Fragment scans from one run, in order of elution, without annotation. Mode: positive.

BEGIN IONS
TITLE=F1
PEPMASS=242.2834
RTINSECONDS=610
85.0989 5
90.9775 9
136.9854 4
171.9941 7
174.0114 5
239.7339 4
242.2820 100
END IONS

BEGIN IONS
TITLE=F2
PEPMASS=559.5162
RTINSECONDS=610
101.0655 7
132.9977 8
137.0575 7
145.0946 11
146.0889 7
158.9531 9
181.1233 9
190.0182 8
217.1136 8
226.9538 24
231.9899 7
246.9442 8
263.9433 7
265.0659 8
275.0648 7
293.9162 9
299.1609 7
326.8801 7
352.8054 8
368.9445 7
406.9276 8
517.3171 8
540.9852 7
556.3486 10
556.4057 10
557.2794 10
557.4124 8
559.5220 100
END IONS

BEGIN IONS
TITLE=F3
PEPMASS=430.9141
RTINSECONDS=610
87.9789 6
90.9748 14
95.0847 4
101.0702 3
105.0055 4
125.0524 5
158.9669 23
161.0235 4
191.0146 6
195.9715 5
217.9274 5
218.9136 4
226.9110 5
226.9516 100
227.0446 7
227.9543 6
229.0042 4
279.1200 4
315.1356 4
320.8855 6
362.9292 5
372.1539 5
388.0693 4
390.9869 4
428.2367 5
428.3009 8
428.3983 4
429.2786 37
END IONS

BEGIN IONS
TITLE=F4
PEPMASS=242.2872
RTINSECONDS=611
85.1036 10
86.9920 6
90.8677 8
90.9763 25
107.9667 6
119.0606 5
142.1153 8
158.0313 5
173.9853 15
175.0359 6
185.0879 6
195.9715 5
222.0929 8
242.2863 100
END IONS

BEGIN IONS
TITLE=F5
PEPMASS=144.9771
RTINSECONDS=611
121.9660 100
123.9637 8
131.9626 11
END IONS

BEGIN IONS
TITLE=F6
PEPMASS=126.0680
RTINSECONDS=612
82.0631 6
84.0408 8
84.0619 18
97.0727 6
107.0599 7
124.0829 8
126.0663 100
END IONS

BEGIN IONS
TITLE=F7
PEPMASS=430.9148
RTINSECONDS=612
90.9745 19
104.0095 4
105.0053 3
124.1176 4
158.9642 28
163.0051 3
170.0769 3
174.1022 3
226.9001 6
226.9534 100
238.1129 3
283.1907 4
285.0613 3
293.9259 3
294.9341 5
296.8994 3
302.9778 4
303.9500 4
321.1361 3
362.9239 5
373.3202 3
379.1992 3
427.8120 4
428.2291 3
428.3134 10
429.2112 5
429.2803 27
429.3738 4
END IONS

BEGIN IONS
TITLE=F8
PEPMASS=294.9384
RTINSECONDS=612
90.9756 100
108.9717 6
115.0758 7
123.0232 6
123.0442 6
126.0219 6
138.0961 6
147.0171 8
158.0825 5
158.9644 88
161.0159 8
168.0331 5
178.0588 5
178.1398 7
179.1036 6
225.0364 7
226.8446 6
226.9503 53
227.9222 5
232.0960 7
237.1104 9
243.1487 6
251.0826 8
254.1400 5
277.1812 4
293.1369 14
293.1678 5
293.2625 4
END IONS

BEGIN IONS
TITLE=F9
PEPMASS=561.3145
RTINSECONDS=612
90.9759 8
128.9564 6
139.0775 7
148.0100 5
158.9621 15
165.1171 5
169.0023 6
205.0710 7
231.0277 7
235.9629 6
237.1025 6
258.0062 5
260.9621 5
263.9575 7
276.9935 5
295.8209 5
295.8893 11
326.8548 5
357.1731 5
444.9485 6
445.4228 8
512.2990 5
514.8353 6
515.3140 15
559.2805 10
559.3782 71
559.5203 69
561.3214 100
END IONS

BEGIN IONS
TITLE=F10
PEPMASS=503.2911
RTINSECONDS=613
82.9414 5
90.9805 6
129.9781 5
147.0125 9
174.0831 6
195.9743 10
218.9263 7
220.0217 8
233.0317 9
235.0322 6
297.9958 9
298.9756 8
320.8667 8
357.0005 5
365.0063 6
368.9638 6
368.9908 5
399.2303 10
435.1229 6
436.9757 7
457.2762 13
461.1067 9
473.2671 5
501.1620 10
501.2275 11
501.3255 19
501.3877 7
503.2858 100
END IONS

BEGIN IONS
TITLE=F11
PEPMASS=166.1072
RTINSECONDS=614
83.0581 4
84.0425 8
107.0593 3
122.0866 4
123.0906 3
124.0865 100
125.0825 4
137.1046 3
148.0875 10
149.0699 6
149.9134 2
151.0148 2
END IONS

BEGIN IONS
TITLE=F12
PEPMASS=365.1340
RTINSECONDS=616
90.9753 72
113.0608 7
147.0126 8
151.1114 4
158.9666 73
170.0363 4
179.0932 5
184.8876 5
202.0911 5
226.0950 5
226.9517 81
227.9761 9
229.0632 6
237.1125 9
249.1106 4
252.8783 4
254.8763 4
260.9364 5
267.0527 5
275.1461 5
285.2220 7
291.1974 6
296.1763 4
305.1443 5
321.0789 5
331.6573 6
363.1699 8
365.1377 100
END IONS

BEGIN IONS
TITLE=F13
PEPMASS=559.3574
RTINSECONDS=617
81.0308 44
87.0339 56
97.0630 38
147.0149 72
156.9932 38
167.1056 56
184.9877 39
217.0711 49
226.9556 84
257.0962 38
261.1682 38
263.9424 49
289.8848 62
317.8805 43
326.8698 41
335.2114 46
342.1670 38
357.0266 38
357.2087 38
359.1985 38
362.9169 41
371.1680 41
433.8903 39
556.3569 70
557.2094 41
557.2830 72
557.3600 51
557.4050 100
END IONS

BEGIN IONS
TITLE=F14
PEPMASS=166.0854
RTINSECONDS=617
83.0618 4
84.0426 6
124.0867 100
125.0918 3
148.0890 10
149.0833 3
164.0004 3
END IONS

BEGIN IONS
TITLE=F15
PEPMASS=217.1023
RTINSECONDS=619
80.9475 17
90.9754 11
135.0822 4
137.0928 4
150.9368 3
175.0903 5
177.1031 4
200.0819 5
200.1184 4
217.1062 100
END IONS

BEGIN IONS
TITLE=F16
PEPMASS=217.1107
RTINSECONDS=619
80.9476 100
90.9744 90
94.0628 19
173.9679 19
176.1129 17
199.0926 23
END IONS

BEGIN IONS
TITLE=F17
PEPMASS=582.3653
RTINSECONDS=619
152.9610 10
155.0662 9
194.1293 8
195.9821 8
223.9525 8
226.9469 18
230.1543 9
235.9642 13
242.9248 8
263.9604 13
295.1549 16
309.1335 8
310.9283 9
325.9440 12
331.9416 12
346.0647 8
353.9373 8
368.9630 9
399.9280 16
443.3152 8
457.2869 8
515.3123 9
517.0236 8
536.8940 8
539.2650 12
560.3675 8
579.3196 10
582.3686 100
END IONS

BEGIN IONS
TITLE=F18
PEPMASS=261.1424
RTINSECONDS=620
90.9733 100
126.0239 83
149.0779 23
158.9719 30
159.1064 19
160.0907 15
162.1979 13
163.1326 13
189.0902 19
191.9365 15
195.0931 20
202.0976 23
END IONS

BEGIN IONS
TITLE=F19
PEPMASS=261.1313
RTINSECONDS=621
90.9765 11
125.0325 6
126.0257 21
144.0410 6
148.0069 4
158.9650 4
159.0410 6
193.0681 4
195.9762 5
202.0974 5
219.9887 5
234.1374 4
259.1583 8
261.1315 100
END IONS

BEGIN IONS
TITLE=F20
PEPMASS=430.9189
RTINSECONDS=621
90.9748 29
118.1305 5
140.0679 7
152.9651 4
158.9624 54
159.9623 7
167.1422 8
190.0189 6
193.0143 5
208.9065 4
220.9520 5
226.9531 100
227.0386 7
231.0243 4
231.0588 4
235.9656 5
294.9473 7
328.9413 5
344.2424 4
363.0374 4
364.0083 5
371.2175 5
373.0925 4
428.1257 5
428.3064 22
429.0257 5
429.2059 4
429.2814 24
END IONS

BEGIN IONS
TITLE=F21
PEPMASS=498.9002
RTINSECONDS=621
87.0410 11
90.9759 30
101.0679 13
140.0655 9
158.9663 31
174.8425 10
184.8903 9
195.9716 13
226.9519 100
234.0240 13
260.9431 8
261.1711 12
295.9014 15
295.9596 9
345.0461 8
362.9246 15
372.0622 8
372.2573 8
395.0106 11
427.0340 8
428.9948 14
429.2802 8
431.8734 8
435.2079 11
457.2114 8
495.5738 10
496.3439 12
497.2392 12
END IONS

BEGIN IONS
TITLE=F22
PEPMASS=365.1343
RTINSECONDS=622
90.9764 57
121.0614 8
157.0929 13
158.9388 11
158.9641 73
159.9709 8
160.9694 7
162.9740 9
163.0009 9
170.9980 8
181.0902 8
184.9738 10
207.1036 10
226.0726 12
226.9093 7
226.9545 100
226.9862 12
227.9536 31
231.0847 9
235.9630 13
239.9598 8
281.1768 10
298.9797 8
301.2092 8
304.9733 8
311.9954 8
321.1527 8
363.1714 22
END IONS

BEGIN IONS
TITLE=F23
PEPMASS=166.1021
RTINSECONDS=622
84.0418 7
107.0565 3
124.0861 100
125.0716 7
136.0646 2
148.0885 3
END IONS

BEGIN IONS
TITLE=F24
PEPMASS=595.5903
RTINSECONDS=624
139.0999 6
148.0095 8
158.9620 7
191.0204 7
195.9691 6
211.0415 6
217.9040 6
226.9525 9
235.9619 16
252.9684 6
263.9617 10
277.1313 6
279.1318 8
309.3301 6
311.3198 8
331.9474 13
341.0394 8
343.1212 8
368.9532 21
373.2786 6
431.2720 7
447.3435 7
461.9035 7
467.9179 14
504.9259 100
505.9398 6
533.3632 6
593.6066 8
END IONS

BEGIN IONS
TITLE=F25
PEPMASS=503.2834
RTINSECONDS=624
90.9772 11
132.9856 5
162.9963 13
184.9780 5
195.9722 5
200.0527 6
202.8987 5
207.2016 5
226.9530 5
233.0233 5
234.0180 9
298.9849 7
300.1398 5
313.1862 5
397.0602 7
399.1771 5
399.2239 7
400.2514 6
417.1319 7
434.9750 9
455.3961 6
457.2614 8
467.3089 6
470.9896 5
492.9864 9
501.2761 17
501.3285 12
503.2861 100
END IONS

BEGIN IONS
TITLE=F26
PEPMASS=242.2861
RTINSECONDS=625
87.9766 11
90.9645 6
107.0693 5
107.9642 10
127.1411 5
148.0874 5
162.0960 5
173.0777 5
173.9860 5
185.1157 9
193.9736 6
195.9608 8
196.9551 5
199.1005 5
202.0999 11
202.1343 6
242.2828 100
END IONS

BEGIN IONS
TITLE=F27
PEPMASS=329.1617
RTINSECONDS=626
90.9745 22
95.0423 3
123.0408 3
124.0454 3
135.0032 3
137.0526 4
148.1195 4
158.9612 5
159.9678 4
161.1271 3
181.0826 3
183.0635 4
184.0346 4
190.9696 6
191.0219 8
192.9015 3
193.0337 3
207.0941 3
207.1280 11
232.1610 6
243.9318 3
263.0909 3
263.9660 4
268.1642 4
286.1291 3
313.1637 3
327.1873 3
329.1586 100
END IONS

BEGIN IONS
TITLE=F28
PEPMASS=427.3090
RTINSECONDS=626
90.9738 30
105.0015 5
147.0034 4
150.0308 4
158.9650 18
179.0950 6
183.0709 7
183.0998 5
190.0205 6
191.0135 9
191.0531 5
195.1018 5
226.9516 34
237.1078 7
255.1176 8
258.8798 5
264.0982 5
279.0851 5
299.1031 6
362.9951 6
370.1654 6
387.0018 5
388.9488 5
413.8404 6
425.2198 17
425.2843 12
425.3514 5
427.3027 100
END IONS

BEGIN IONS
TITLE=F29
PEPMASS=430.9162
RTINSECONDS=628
90.9750 17
101.0710 6
123.1163 5
152.9647 4
158.9688 26
162.9976 14
170.0272 4
174.9455 5
183.0677 6
203.1059 5
226.9530 100
234.0086 5
238.9507 5
258.1675 6
262.1455 5
291.0528 6
294.9429 11
295.0992 6
295.9797 5
331.2010 5
362.1595 5
362.9248 8
364.9721 6
365.9803 5
428.3080 12
429.2298 13
429.2821 45
430.9218 5
END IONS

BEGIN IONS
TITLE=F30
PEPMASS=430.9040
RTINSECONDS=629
80.9463 7
90.9743 33
153.0934 4
157.0023 6
158.9630 28
208.0469 6
226.8783 7
226.9019 5
226.9509 100
228.9281 5
228.9569 5
230.9876 5
235.9642 5
260.1302 4
281.0994 4
294.8881 4
294.9439 7
295.1248 10
295.8936 6
318.0007 6
333.1266 5
365.1310 7
374.1905 7
380.2604 5
428.2554 6
428.3029 29
429.1984 8
429.2880 37
END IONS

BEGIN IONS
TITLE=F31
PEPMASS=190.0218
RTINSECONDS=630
87.9754 100
104.0077 84
105.0043 18
122.0180 10
125.0338 12
147.0097 14
148.0112 9
148.0405 6
150.0916 10
172.0834 6
172.9532 8
175.0955 14
176.9856 6
END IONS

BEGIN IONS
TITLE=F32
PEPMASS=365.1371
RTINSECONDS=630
87.9802 9
90.9749 75
104.9923 6
125.0154 5
125.0757 7
147.0194 6
156.0636 6
158.9648 50
163.0055 5
173.0160 6
184.8923 7
191.0708 5
205.1599 7
207.1411 6
213.9800 5
217.0449 7
226.9477 55
231.9942 6
235.1107 7
277.0930 6
284.2930 6
295.8943 5
303.1897 9
305.1342 6
349.1606 5
363.1153 6
363.1788 5
365.1355 100
END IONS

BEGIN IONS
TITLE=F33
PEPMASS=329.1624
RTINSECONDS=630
90.9735 96
99.0424 58
122.9900 29
123.0295 38
137.0599 35
158.9654 55
181.0703 36
183.0858 58
191.0123 36
191.0778 42
195.0913 67
197.0781 49
197.9702 45
207.1292 89
218.1021 38
230.1360 87
232.1046 35
255.1246 36
261.0705 44
262.0678 29
263.9699 51
283.1408 33
293.2190 29
327.1398 100
327.1685 47
END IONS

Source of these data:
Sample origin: Homo sapiens
Acquired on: impact
Time: day 0
Extract: ethanol-water (9:1)
Clinical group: healthy
Material: feces
Method: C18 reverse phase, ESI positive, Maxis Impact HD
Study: Malawi Legume Study
